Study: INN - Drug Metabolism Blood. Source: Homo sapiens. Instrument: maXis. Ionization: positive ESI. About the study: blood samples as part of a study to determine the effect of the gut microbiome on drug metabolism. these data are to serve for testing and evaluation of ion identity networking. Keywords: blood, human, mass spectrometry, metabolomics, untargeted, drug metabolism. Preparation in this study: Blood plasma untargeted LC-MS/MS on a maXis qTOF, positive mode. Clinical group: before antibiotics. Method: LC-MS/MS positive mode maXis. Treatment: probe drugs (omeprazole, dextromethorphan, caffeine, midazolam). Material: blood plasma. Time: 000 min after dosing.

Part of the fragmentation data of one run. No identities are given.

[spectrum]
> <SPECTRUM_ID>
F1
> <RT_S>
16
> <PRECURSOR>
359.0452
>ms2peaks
359.046[1.00];315.056[0.08];301.042[0.11];287.051[0.03];269.051[0.29];256.037[0.02];255.034[0.06];237.036[0.02];204.025[0.07];200.999[0.03];
199.991[0.05];178.014[0.04];138.876[0.02];120.976[0.02]

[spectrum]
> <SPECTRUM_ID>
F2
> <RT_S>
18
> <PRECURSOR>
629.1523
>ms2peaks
629.146[0.05];338.067[0.13];337.063[1.00];315.081[0.15]

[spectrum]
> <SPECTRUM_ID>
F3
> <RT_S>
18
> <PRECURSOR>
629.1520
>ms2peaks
629.153[0.08];338.065[0.11];337.063[1.00];315.080[0.11]

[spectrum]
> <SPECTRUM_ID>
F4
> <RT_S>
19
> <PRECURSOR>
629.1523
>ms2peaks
629.150[0.10];338.067[0.11];337.063[1.00];315.080[0.13]

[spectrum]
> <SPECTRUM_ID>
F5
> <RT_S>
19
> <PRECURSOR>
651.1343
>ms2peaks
651.134[0.23];360.050[0.13];359.043[0.71];357.015[0.04];356.040[0.03];316.087[0.12];315.081[1.00];315.028[0.05];293.099[0.04];269.048[0.05];
204.025[0.03];199.992[0.03]

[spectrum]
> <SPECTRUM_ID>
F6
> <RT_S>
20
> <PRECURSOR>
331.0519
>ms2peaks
331.054[1.00];305.065[0.06];287.057[0.16];279.091[0.05];269.050[0.06];261.079[0.04];243.066[0.14];225.057[0.18];199.109[0.04];179.011[0.03];
168.004[0.03];150.064[0.03];128.001[0.04];125.102[0.03]

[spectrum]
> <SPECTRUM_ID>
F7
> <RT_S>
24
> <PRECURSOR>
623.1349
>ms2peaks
623.134[0.40];558.011[0.06];541.009[0.04];540.008[0.20];477.986[0.05];455.996[0.04];413.978[0.04];349.052[0.07];333.051[0.05];332.055[0.10];
331.048[1.00];305.071[0.05];287.057[0.11];225.056[0.04]

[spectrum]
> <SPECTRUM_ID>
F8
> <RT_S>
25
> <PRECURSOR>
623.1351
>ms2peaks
623.137[0.60];558.018[0.08];540.999[0.05];540.005[0.37];477.989[0.08];475.990[0.06];349.056[0.15];337.063[0.06];332.050[0.12];331.955[0.12];
331.048[1.00];287.054[0.20];269.043[0.05];225.057[0.07]

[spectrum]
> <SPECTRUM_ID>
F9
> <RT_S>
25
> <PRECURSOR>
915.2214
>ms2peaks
645.114[0.04];629.148[0.05];625.138[0.04];624.135[0.26];623.134[1.00];623.023[0.03];349.051[0.04];337.064[0.09];333.053[0.03];332.055[0.12];
331.050[0.64];315.078[0.08];293.098[0.04]

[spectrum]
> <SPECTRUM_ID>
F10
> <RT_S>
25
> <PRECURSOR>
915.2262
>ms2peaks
629.153[0.07];625.128[0.09];624.137[0.23];623.136[1.00];349.057[0.04];337.062[0.10];332.056[0.10];331.050[0.91];315.079[0.03];287.054[0.08]

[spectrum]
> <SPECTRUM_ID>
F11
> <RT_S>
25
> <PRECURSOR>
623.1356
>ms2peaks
623.136[0.43];558.015[0.07];540.006[0.23];477.991[0.05];455.990[0.07];393.970[0.06];349.057[0.11];337.060[0.07];332.047[0.22];331.047[1.00];
305.066[0.07];287.055[0.19];269.047[0.08];225.055[0.06]

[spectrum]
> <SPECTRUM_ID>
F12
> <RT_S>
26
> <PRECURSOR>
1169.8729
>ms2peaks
585.189[0.10];294.103[0.11];293.099[1.00]

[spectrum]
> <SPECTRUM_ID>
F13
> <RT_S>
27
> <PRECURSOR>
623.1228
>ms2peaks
558.020[0.06];540.007[0.25];477.987[0.11];475.991[0.04];373.964[0.04];349.055[0.19];332.047[0.09];331.047[1.00];305.060[0.10];287.053[0.18];
243.069[0.05];225.057[0.06];207.042[0.07];199.077[0.05]

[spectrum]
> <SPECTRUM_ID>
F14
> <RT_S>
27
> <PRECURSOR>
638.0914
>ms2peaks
638.088[0.07];635.118[0.04];496.070[0.05];349.024[0.04];347.014[0.08];294.100[0.34];293.102[1.00];162.201[0.03];161.062[0.07];160.060[0.38]

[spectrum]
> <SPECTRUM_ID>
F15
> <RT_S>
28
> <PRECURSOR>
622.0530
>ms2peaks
558.016[0.06];540.996[0.06];540.001[0.15];477.985[0.08];413.969[0.06];393.967[0.06];349.055[0.14];332.053[0.08];331.046[1.00];305.067[0.04];
287.056[0.11];269.053[0.05];243.066[0.05];225.055[0.09]

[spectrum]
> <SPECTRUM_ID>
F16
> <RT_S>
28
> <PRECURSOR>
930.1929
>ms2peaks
930.183[0.04];673.107[0.06];667.095[0.05];643.114[0.04];639.111[0.05];638.100[0.16];369.000[0.03];348.022[0.03];331.046[0.04];316.080[0.04];
315.082[0.25];294.101[0.18];293.098[1.00];160.061[0.05]

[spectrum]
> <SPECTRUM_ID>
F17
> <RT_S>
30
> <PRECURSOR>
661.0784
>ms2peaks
661.078[0.64];622.026[0.05];546.043[0.06];541.075[0.05];529.052[0.05];528.058[0.05];528.027[0.05];451.099[0.06];440.987[0.08];426.048[0.06];
369.007[0.06];349.057[0.08];316.082[0.35];315.079[1.00]

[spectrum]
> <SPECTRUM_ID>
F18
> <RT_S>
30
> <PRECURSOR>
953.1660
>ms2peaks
721.003[0.09];712.087[0.07];667.104[0.19];665.082[0.09];662.074[0.31];661.081[0.67];661.008[0.10];660.080[0.23];369.009[0.07];317.090[0.10];
316.084[0.23];315.082[1.00];293.102[0.23];225.055[0.08]

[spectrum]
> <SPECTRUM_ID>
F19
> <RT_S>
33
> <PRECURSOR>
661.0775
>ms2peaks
661.079[0.59];647.089[0.08];622.033[0.08];528.059[0.12];488.043[0.07];426.043[0.06];375.016[0.12];368.999[0.11];331.040[0.10];316.082[0.14];
315.080[1.00];272.094[0.07];182.041[0.13];181.068[0.07]

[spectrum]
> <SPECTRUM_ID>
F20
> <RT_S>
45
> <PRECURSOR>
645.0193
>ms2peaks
645.011[1.00];595.700[0.28];550.277[0.38];541.990[0.36];512.911[0.32];433.934[0.28];420.905[0.37];354.024[0.36];353.030[0.58];315.075[0.71];
296.176[0.37];260.913[0.26];247.097[0.27];161.020[0.38]

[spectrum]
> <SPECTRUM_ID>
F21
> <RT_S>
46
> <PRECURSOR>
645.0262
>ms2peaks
472.477[0.85];471.930[0.64];451.178[0.60];438.873[0.38];389.971[0.40];353.067[0.53];353.026[1.00];352.996[0.33];340.000[0.71];298.045[0.56];
193.980[0.42]

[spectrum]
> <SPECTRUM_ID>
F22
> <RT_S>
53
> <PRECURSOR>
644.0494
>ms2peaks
560.913[0.50];556.778[0.78];538.406[0.84];518.841[0.69];515.051[1.00];513.679[0.59];474.894[0.88];472.845[0.66];462.915[0.75];458.761[0.81];
353.028[0.75];344.940[0.88];297.161[1.00];83.022[0.94]

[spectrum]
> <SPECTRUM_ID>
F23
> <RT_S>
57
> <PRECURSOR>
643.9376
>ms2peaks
558.839[0.61];558.033[1.00];554.960[0.72];548.837[0.56];521.006[0.69];516.858[0.67];505.899[0.72];326.940[0.74];90.978[0.90]

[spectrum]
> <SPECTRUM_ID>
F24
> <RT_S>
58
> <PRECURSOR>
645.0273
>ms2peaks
623.943[1.00];605.394[0.58];559.745[0.38];556.893[0.67];547.931[0.71];528.778[0.60];504.764[0.62];491.653[0.53];433.915[0.49];431.939[0.49];
358.877[0.76];344.864[0.51];333.117[0.98];221.943[0.64]

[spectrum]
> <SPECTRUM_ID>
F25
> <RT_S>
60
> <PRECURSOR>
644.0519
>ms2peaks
598.215[0.60];550.191[0.48];549.919[0.67];531.994[0.67];529.758[0.74];480.995[1.00];382.817[0.62];356.863[0.79];344.927[0.48];337.075[0.57];
225.086[0.64]

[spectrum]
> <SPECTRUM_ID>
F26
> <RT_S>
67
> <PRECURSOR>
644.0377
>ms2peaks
619.070[0.66];598.868[0.66];568.744[0.69];549.869[0.88];540.922[0.78];521.639[0.94];506.840[0.66];494.765[1.00];390.989[0.50];80.946[0.97]

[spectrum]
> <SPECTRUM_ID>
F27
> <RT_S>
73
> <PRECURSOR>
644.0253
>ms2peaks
440.888[0.61];437.917[0.58];369.004[0.92];302.895[0.66];298.877[0.76];244.976[1.00]

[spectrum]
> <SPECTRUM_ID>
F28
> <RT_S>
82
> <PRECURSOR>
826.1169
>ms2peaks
737.466[0.08];713.240[0.13];692.757[0.12];684.226[0.09];643.988[0.07];623.015[0.06];622.027[1.00];611.218[0.09];556.984[0.07];516.973[0.11];
248.981[0.06];205.105[0.19];203.059[0.07];188.071[0.15]

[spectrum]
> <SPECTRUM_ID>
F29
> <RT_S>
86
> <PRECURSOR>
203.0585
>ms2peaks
188.072[1.00];187.982[0.05];170.058[0.04];159.092[0.09];146.062[0.12];144.078[0.08];125.096[0.05]

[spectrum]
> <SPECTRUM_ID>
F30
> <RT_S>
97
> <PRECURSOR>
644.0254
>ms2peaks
602.001[0.44];578.762[0.79];556.916[0.67];530.829[0.58];470.818[0.46];448.813[0.83];439.844[0.48];438.824[0.56];416.898[0.67];403.996[0.94];
387.835[0.73];373.232[0.67];302.833[0.44];154.054[1.00]

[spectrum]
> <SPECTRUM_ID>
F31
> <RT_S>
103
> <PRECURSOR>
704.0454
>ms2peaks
645.999[0.05];645.013[0.11];644.009[1.00];635.655[0.04];522.855[0.07];298.913[0.06];218.971[0.05];186.073[0.04];84.073[0.10]

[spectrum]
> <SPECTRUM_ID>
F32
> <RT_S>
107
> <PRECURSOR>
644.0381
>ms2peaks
568.675[0.83];555.911[0.48];554.787[0.50];528.987[0.52];507.911[0.44];492.719[0.46];469.233[0.73];462.835[0.62];408.862[1.00];392.894[0.60];
378.893[0.54];226.956[0.48];206.032[0.75];147.000[0.75]

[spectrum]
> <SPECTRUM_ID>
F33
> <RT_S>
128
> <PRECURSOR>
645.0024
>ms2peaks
623.891[0.49];606.282[0.81];595.881[0.73];591.748[0.62];492.942[0.92];492.897[0.49];491.289[0.49];426.250[0.89];333.852[0.86];318.847[0.89];
310.955[0.97];308.854[1.00];286.117[0.78];285.261[0.70]

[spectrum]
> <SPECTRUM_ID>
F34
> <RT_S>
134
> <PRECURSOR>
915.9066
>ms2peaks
915.904[0.63];910.830[0.47];877.207[0.47];867.737[0.49];836.795[0.56];835.905[0.47];834.113[0.51];819.571[0.51];758.347[0.61];731.359[0.46];
712.339[0.51];630.316[0.64];274.092[1.00];85.028[0.61]

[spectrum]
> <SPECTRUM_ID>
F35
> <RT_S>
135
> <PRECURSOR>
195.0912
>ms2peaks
195.088[1.00];143.015[0.05];138.065[0.10];135.044[0.12]

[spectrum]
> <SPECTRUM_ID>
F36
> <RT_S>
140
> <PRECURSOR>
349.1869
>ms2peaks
349.185[1.00];308.125[0.08];288.922[0.11];268.083[0.08];256.903[0.10];221.143[0.06];190.055[0.07]

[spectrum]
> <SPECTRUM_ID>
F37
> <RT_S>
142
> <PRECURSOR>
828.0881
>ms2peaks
828.094[1.00];825.930[0.23];824.938[0.37];823.736[0.26];792.227[0.24];782.729[0.23];773.646[0.22];773.520[0.27];728.807[0.22];718.734[0.25];
657.671[0.27];373.186[0.22];363.236[0.23];213.087[0.30]

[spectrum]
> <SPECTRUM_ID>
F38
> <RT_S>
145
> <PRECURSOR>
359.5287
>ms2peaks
353.857[0.17];332.173[0.20];322.191[0.70];307.148[0.20];272.153[0.28];254.163[0.30];237.133[0.37];210.124[0.53];185.091[0.16];175.122[0.19];
157.111[0.45];121.084[0.40];120.082[1.00];112.086[0.21]

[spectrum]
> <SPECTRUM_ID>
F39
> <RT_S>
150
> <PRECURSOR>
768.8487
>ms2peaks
768.851[1.00];766.060[0.10];764.984[0.09];760.858[0.12];759.842[0.09];759.425[0.09];758.415[0.22];614.305[0.08];574.284[0.13];498.180[0.08];
399.257[0.10];313.128[0.09];274.104[0.12];141.064[0.09]

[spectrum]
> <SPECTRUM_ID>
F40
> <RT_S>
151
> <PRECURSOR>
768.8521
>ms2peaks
768.855[1.00];676.314[0.14];647.364[0.10];645.310[0.11];644.025[0.09];632.214[0.23];574.290[0.11];517.179[0.12];484.871[0.09];371.212[0.08];
274.101[0.14];215.139[0.09];187.071[0.10];157.099[0.10]

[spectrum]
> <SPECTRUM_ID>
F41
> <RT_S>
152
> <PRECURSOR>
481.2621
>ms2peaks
481.261[1.00];479.184[0.06];478.939[0.06];432.799[0.09];420.893[0.07];418.898[0.10];341.076[0.11];281.003[0.06];256.974[0.09];211.118[0.10];
139.114[0.08];134.997[0.16];86.091[0.13]

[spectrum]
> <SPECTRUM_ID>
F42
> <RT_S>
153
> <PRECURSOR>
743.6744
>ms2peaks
743.679[1.00];739.010[0.06];737.997[0.06];737.654[0.10];732.010[0.05];728.963[0.05];680.853[0.08];670.001[0.05];655.645[0.05];580.006[0.05];
579.343[0.05];497.206[0.08];240.138[0.09];169.101[0.06]

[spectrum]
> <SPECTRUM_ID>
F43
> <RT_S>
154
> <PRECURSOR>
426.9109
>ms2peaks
426.915[0.90];424.294[0.45];350.234[0.30];295.191[0.24];279.035[0.27];274.190[0.26];258.141[0.31];227.117[0.24];226.157[0.24];212.116[0.33];
191.091[0.27];121.082[0.22];120.080[0.63];110.072[1.00]

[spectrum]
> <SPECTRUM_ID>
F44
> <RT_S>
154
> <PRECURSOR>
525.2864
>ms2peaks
525.291[1.00];510.764[0.06];485.015[0.07];478.502[0.07];440.794[0.06];416.819[0.07];386.879[0.11];343.995[0.05];284.899[0.06];274.955[0.08];
248.838[0.07];243.056[0.05];168.099[0.11];86.096[0.17]

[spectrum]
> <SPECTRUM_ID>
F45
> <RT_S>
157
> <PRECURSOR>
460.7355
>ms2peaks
432.227[0.06];424.233[0.05];407.185[0.07];386.411[0.06];364.695[0.08];320.663[0.06];290.162[0.05];269.128[0.05];264.141[0.19];263.139[1.00];
254.156[0.05];185.089[0.07];157.095[0.05];151.107[0.06]

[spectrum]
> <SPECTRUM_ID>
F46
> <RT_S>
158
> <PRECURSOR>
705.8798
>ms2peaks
645.012[0.21];644.012[1.00];610.690[0.10];600.844[0.10];519.785[0.12];473.973[0.10];419.246[0.09];386.462[0.08];368.962[0.10];290.288[0.09];
230.122[0.09];204.085[0.14];200.956[0.16];186.105[0.09]

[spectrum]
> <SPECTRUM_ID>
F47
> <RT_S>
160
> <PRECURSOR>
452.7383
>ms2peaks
416.227[0.14];408.233[0.15];407.337[0.13];370.701[0.14];350.177[0.13];347.196[0.13];322.177[0.13];321.672[0.13];299.168[0.11];264.144[0.36];
263.136[1.00];245.148[0.12];217.132[0.13];185.088[0.11]

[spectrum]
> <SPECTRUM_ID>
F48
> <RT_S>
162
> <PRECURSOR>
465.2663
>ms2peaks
465.262[1.00];455.877[0.08];437.920[0.08];416.284[0.11];413.945[0.08];403.026[0.09];402.994[0.09];342.872[0.09];288.130[0.10];286.959[0.10];
222.005[0.11];218.006[0.08];132.965[0.09];128.955[0.10]

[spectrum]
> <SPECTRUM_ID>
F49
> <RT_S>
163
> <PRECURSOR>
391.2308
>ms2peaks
391.230[1.00];389.220[0.11];350.965[0.05];343.842[0.04];337.967[0.06];331.186[0.05];321.992[0.04];301.077[0.03];290.927[0.03];246.922[0.05];
236.968[0.05];226.880[0.03];202.880[0.03];123.121[0.03]

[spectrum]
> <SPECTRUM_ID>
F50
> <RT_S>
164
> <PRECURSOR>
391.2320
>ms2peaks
391.234[1.00];389.319[0.06];389.205[0.05];316.016[0.08];302.029[0.09];288.899[0.04];287.976[0.08];257.166[0.09];185.037[0.11];167.009[0.08]

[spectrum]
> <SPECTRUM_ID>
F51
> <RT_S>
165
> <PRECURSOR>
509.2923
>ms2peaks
509.297[1.00];486.758[0.09];442.795[0.14];432.837[0.07];429.150[0.06];425.742[0.07];419.024[0.08];417.818[0.10];416.938[0.08];381.079[0.14];
308.089[0.07];232.997[0.11];201.891[0.08];181.081[0.08]

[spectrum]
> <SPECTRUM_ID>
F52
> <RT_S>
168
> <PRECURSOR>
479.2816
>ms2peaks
479.281[1.00];466.429[0.08];461.173[0.06];434.928[0.07];321.131[0.07];313.913[0.09];302.065[0.06];271.980[0.08];262.929[0.10];259.060[0.08];
236.066[0.10];198.896[0.11];137.078[0.08];104.051[0.12]

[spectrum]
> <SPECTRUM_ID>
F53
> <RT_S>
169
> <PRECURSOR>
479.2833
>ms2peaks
479.283[1.00];477.262[0.06];438.696[0.08];366.015[0.04];327.094[0.03];312.215[0.06];301.167[0.06];294.987[0.04];269.217[0.04];266.802[0.03];
253.103[0.04];220.928[0.06];216.770[0.07];156.102[0.05]

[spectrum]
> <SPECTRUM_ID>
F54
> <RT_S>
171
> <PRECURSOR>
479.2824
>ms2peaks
479.283[1.00];477.267[0.09];435.708[0.04];395.959[0.04];393.122[0.05];389.137[0.05];375.063[0.05];366.866[0.05];364.986[0.05];334.935[0.04];
323.226[0.04];256.992[0.04];237.107[0.04];104.108[0.07]

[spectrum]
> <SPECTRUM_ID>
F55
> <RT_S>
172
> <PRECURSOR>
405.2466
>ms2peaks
405.248[1.00];364.965[0.06];362.129[0.06];360.031[0.04];358.018[0.07];347.014[0.07];310.117[0.05];267.070[0.04];252.895[0.05];243.033[0.06];
214.911[0.07];212.127[0.06];134.968[0.07];119.955[0.06]

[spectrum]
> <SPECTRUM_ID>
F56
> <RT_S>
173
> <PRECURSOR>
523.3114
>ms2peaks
523.309[1.00];521.276[0.04];498.508[0.06];463.000[0.04];460.803[0.03];442.149[0.04];436.960[0.06];431.454[0.04];402.905[0.04];324.927[0.04];
279.775[0.03];279.218[0.04];179.087[0.04];171.097[0.03]

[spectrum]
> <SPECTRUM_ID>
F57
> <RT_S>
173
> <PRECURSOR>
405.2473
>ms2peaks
405.247[1.00];344.804[0.05];341.848[0.11];323.222[0.06];311.154[0.05];309.040[0.06];269.143[0.10];260.887[0.10];243.018[0.09];238.832[0.07]

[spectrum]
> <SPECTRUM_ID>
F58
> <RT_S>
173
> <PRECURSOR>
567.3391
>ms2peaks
567.336[1.00];565.342[0.06];564.351[0.06];530.193[0.07];484.793[0.06];481.003[0.07];446.024[0.07];444.776[0.06];404.781[0.06];389.227[0.11];
386.909[0.11];322.860[0.06];227.178[0.07];83.019[0.07]

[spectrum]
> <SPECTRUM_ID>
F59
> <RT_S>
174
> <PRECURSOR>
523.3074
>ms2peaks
523.312[1.00];521.303[0.07];510.277[0.08];477.934[0.07];442.140[0.07];424.964[0.11];422.846[0.07];405.338[0.08];368.362[0.09];348.916[0.08];
332.189[0.07];312.970[0.07];274.129[0.09];244.221[0.06]

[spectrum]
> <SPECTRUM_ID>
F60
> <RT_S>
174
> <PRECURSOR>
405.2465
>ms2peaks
405.248[1.00];403.313[0.09];403.221[0.10];403.175[0.08];377.205[0.06];371.158[0.05];352.864[0.06];344.107[0.08];322.980[0.05];317.088[0.08];
311.092[0.07];257.086[0.09];205.866[0.06]

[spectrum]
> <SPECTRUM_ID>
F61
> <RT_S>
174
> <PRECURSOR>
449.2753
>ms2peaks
449.274[1.00];447.263[0.08];423.935[0.12];408.936[0.07];398.820[0.08];377.195[0.08];365.966[0.11];358.898[0.10];294.783[0.13];255.211[0.07];
245.076[0.09];242.855[0.11];133.089[0.10];103.037[0.13]

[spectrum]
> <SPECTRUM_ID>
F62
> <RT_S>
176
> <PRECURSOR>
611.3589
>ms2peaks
611.360[1.00];526.334[0.08];525.352[0.08];522.805[0.06];507.214[0.09];503.440[0.07];487.810[0.11];457.065[0.06];437.825[0.08];436.107[0.07];
391.882[0.06];355.067[0.07];308.161[0.07];156.044[0.11]

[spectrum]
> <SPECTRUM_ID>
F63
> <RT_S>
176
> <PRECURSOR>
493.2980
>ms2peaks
493.301[1.00];491.220[0.08];450.738[0.07];423.952[0.08];419.212[0.08];368.972[0.09];355.908[0.09];345.316[0.10];342.923[0.11];321.088[0.10];
303.201[0.10];257.190[0.07];241.993[0.08];117.093[0.08]

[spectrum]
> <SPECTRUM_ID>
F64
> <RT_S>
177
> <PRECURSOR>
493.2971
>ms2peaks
493.298[1.00];487.933[0.03];452.012[0.04];376.928[0.03];366.896[0.04];321.207[0.03];304.211[0.04];303.194[0.15];301.213[0.03];285.196[0.06];
257.191[0.08];230.948[0.03];227.144[0.03];226.955[0.03]

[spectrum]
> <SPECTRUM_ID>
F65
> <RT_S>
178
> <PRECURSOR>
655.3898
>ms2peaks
655.389[1.00];636.849[0.09];589.899[0.09];587.847[0.10];541.194[0.07];527.904[0.10];495.889[0.07];478.738[0.08];474.837[0.07];460.265[0.06];
446.712[0.07];342.213[0.06];237.038[0.10];235.167[0.08]

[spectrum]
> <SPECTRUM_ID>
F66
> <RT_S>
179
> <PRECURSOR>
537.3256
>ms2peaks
537.326[1.00];500.468[0.05];488.445[0.04];481.455[0.04];475.439[0.05];438.158[0.05];429.987[0.04];421.076[0.05];389.855[0.05];376.943[0.06];
320.877[0.05];277.077[0.05];255.141[0.07];239.017[0.04]

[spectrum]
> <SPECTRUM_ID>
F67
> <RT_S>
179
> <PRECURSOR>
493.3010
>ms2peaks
493.297[1.00];491.290[0.13];475.163[0.12];445.133[0.11];438.318[0.11];437.374[0.14];431.488[0.12];349.155[0.11];303.194[0.19];276.946[0.12];
254.863[0.11];245.154[0.12];195.094[0.12];178.903[0.11]

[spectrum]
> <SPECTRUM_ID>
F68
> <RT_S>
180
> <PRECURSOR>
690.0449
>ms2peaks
686.698[0.13];686.436[0.12];686.364[0.13];657.358[0.18];612.593[0.12];611.378[0.12];601.258[0.11];468.268[0.11];291.109[0.11];211.146[0.11];
201.130[0.32];200.102[0.13];173.131[1.00];120.083[0.20]

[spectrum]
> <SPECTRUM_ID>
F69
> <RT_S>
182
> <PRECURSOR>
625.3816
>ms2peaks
625.372[0.16];623.029[0.26];622.028[1.00];540.012[0.06]

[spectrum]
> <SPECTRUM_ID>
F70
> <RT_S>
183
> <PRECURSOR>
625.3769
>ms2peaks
625.375[0.22];623.030[0.26];622.032[1.00];540.006[0.03]

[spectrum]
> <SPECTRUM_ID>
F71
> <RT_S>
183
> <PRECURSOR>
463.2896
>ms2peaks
463.290[1.00];453.003[0.05];430.891[0.06];412.328[0.05];378.991[0.06];361.026[0.04];346.973[0.07];344.086[0.05];315.203[0.05];309.209[0.04];
289.158[0.13];288.161[0.49];280.076[0.05];203.069[0.14]

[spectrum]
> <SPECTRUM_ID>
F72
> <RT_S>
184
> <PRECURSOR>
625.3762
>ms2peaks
625.378[0.25];623.032[0.23];622.030[1.00];558.014[0.04];540.004[0.06]

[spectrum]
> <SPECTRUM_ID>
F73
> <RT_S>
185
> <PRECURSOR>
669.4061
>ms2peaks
669.402[1.00];650.795[0.06];622.029[0.22];593.691[0.05];548.834[0.05];543.305[0.07];491.255[0.06];482.266[0.06];451.185[0.06];366.753[0.05];
348.182[0.05];205.988[0.06];205.132[0.05];166.083[0.06]

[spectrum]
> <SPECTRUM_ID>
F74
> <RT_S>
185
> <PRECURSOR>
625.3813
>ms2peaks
625.381[0.10];623.034[0.26];622.029[1.00];558.021[0.03];540.006[0.07];477.989[0.05]

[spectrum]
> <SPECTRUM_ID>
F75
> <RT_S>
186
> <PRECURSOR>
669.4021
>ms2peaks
669.401[1.00];667.405[0.13];667.329[0.05];666.810[0.05];622.017[0.12];606.744[0.05];535.319[0.06];497.070[0.07];402.907[0.05];369.106[0.04];
348.127[0.05];301.152[0.05];229.033[0.04];133.091[0.06]

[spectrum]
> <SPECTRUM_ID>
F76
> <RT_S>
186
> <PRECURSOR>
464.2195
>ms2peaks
464.222[1.00];422.097[0.05];405.200[0.04];404.440[0.05];386.206[0.04];346.190[0.06];342.130[0.09];326.752[0.06];317.148[0.05];297.122[0.50];
288.154[0.06];271.205[0.05];253.203[0.06];152.076[0.05]

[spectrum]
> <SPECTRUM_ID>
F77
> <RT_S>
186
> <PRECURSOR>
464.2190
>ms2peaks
464.216[1.00];461.281[0.03];420.809[0.03];404.201[0.05];403.404[0.03];373.893[0.03];329.055[0.03];298.129[0.04];297.127[0.21];288.167[0.07];
269.132[0.02];260.129[0.03];225.159[0.03];178.101[0.03]

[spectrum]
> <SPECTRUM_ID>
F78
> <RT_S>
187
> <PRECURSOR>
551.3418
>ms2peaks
551.339[1.00];517.737[0.05];450.392[0.07];448.779[0.04];442.011[0.05];407.932[0.06];400.292[0.04];377.334[0.05];372.205[0.06];355.767[0.05];
270.903[0.04];242.896[0.07];236.872[0.04];174.104[0.07]

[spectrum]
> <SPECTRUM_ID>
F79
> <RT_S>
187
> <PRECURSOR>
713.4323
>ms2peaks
713.432[1.00];711.321[0.08];682.015[0.08];670.650[0.08];643.610[0.08];639.733[0.15];590.721[0.08];579.968[0.08];499.050[0.09];496.362[0.11];
372.850[0.12];346.738[0.07];306.009[0.10];173.126[0.10]

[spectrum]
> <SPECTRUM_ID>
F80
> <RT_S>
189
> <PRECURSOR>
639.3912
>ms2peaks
639.394[1.00];637.348[0.06];636.246[0.06];576.051[0.06];533.811[0.06];510.809[0.05];474.876[0.05];410.813[0.05];388.825[0.05];211.179[0.06];
161.091[0.04];136.076[0.05];120.073[0.06];84.954[0.05]

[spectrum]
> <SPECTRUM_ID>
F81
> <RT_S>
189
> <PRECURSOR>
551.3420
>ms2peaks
551.343[1.00];503.864[0.06];498.225[0.07];489.157[0.06];485.237[0.09];480.836[0.06];475.432[0.12];465.747[0.07];436.780[0.06];418.180[0.08];
401.273[0.10];221.132[0.06];218.129[0.13];175.151[0.08]

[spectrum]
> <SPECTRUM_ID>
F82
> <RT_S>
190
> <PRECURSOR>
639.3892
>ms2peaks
639.391[1.00];584.847[0.02];572.845[0.03];547.352[0.03];532.291[0.02];512.908[0.02];502.848[0.02];490.561[0.03];479.265[0.04];473.659[0.02];
396.757[0.03];259.159[0.02];120.084[0.03];84.044[0.03]

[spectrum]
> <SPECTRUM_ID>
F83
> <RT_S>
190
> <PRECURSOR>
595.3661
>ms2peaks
595.369[1.00];593.352[0.15];593.285[0.03];571.892[0.06];530.745[0.03];445.810[0.03];432.833[0.04];417.336[0.04];382.799[0.03];333.821[0.04];
332.753[0.02];325.877[0.06];321.315[0.03];318.134[0.03]

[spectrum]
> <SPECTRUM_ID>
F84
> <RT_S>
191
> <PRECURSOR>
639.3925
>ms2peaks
639.393[1.00];623.687[0.03];588.317[0.02];570.016[0.02];559.693[0.02];508.714[0.02];487.726[0.02];472.788[0.02];423.721[0.02];406.758[0.02];
378.773[0.02];312.038[0.03];162.102[0.02];86.097[0.02]

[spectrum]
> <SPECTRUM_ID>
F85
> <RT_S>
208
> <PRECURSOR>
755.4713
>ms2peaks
755.473[1.00];749.601[0.06];740.170[0.06];722.306[0.06];720.165[0.05];687.336[0.11];608.716[0.05];608.345[0.07];521.770[0.04];489.759[0.06];
449.238[0.05];258.964[0.05];258.129[0.06];84.046[0.05]

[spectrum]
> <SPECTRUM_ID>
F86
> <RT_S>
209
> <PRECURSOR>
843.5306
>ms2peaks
843.520[1.00];841.302[0.14];836.983[0.14];807.191[0.08];799.772[0.11];789.625[0.10];745.837[0.09];742.857[0.11];741.729[0.09];696.923[0.15];
640.843[0.10];628.705[0.08];470.276[0.09];99.095[0.10]

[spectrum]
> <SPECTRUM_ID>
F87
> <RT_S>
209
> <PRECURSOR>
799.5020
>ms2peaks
799.504[1.00];797.112[0.16];775.593[0.07];754.995[0.18];736.891[0.07];729.002[0.07];505.288[0.07];465.767[0.09];459.156[0.07];348.164[0.07];
258.107[0.08];207.120[0.07];110.074[0.09];86.097[0.09]

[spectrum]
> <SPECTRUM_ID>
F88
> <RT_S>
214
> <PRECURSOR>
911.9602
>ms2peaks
909.378[0.32];909.105[0.36];901.831[0.30];891.810[0.25];818.282[0.25];389.752[0.25];233.130[0.27];217.084[0.51];207.115[0.33];201.127[0.28];
159.093[1.00];129.100[0.56];120.081[0.59];102.054[0.35]

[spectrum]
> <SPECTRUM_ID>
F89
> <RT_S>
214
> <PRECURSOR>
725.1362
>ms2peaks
723.446[0.20];679.068[0.16];676.733[0.19];627.076[0.16];614.471[0.17];558.630[0.16];254.147[0.20];233.133[0.17];231.108[0.18];159.094[0.26];
130.069[0.37];129.102[0.38];120.082[0.67];86.095[1.00]

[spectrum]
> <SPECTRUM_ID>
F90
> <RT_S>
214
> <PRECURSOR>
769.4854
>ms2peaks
769.488[1.00];763.405[0.15];763.339[0.21];762.922[0.14];758.493[0.17];746.603[0.16];741.330[0.14];730.450[0.16];491.259[0.13];259.095[0.15];
159.096[0.31];129.101[0.16];120.085[0.32];86.096[0.37]

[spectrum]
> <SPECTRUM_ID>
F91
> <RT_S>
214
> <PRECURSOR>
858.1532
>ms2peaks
856.629[0.38];856.520[0.60];854.836[0.37];851.923[0.38];851.678[0.42];851.194[0.38];847.160[0.42];841.977[0.48];834.211[0.37];824.669[0.46];
230.079[0.39];159.093[1.00];130.064[0.57];129.103[0.40]
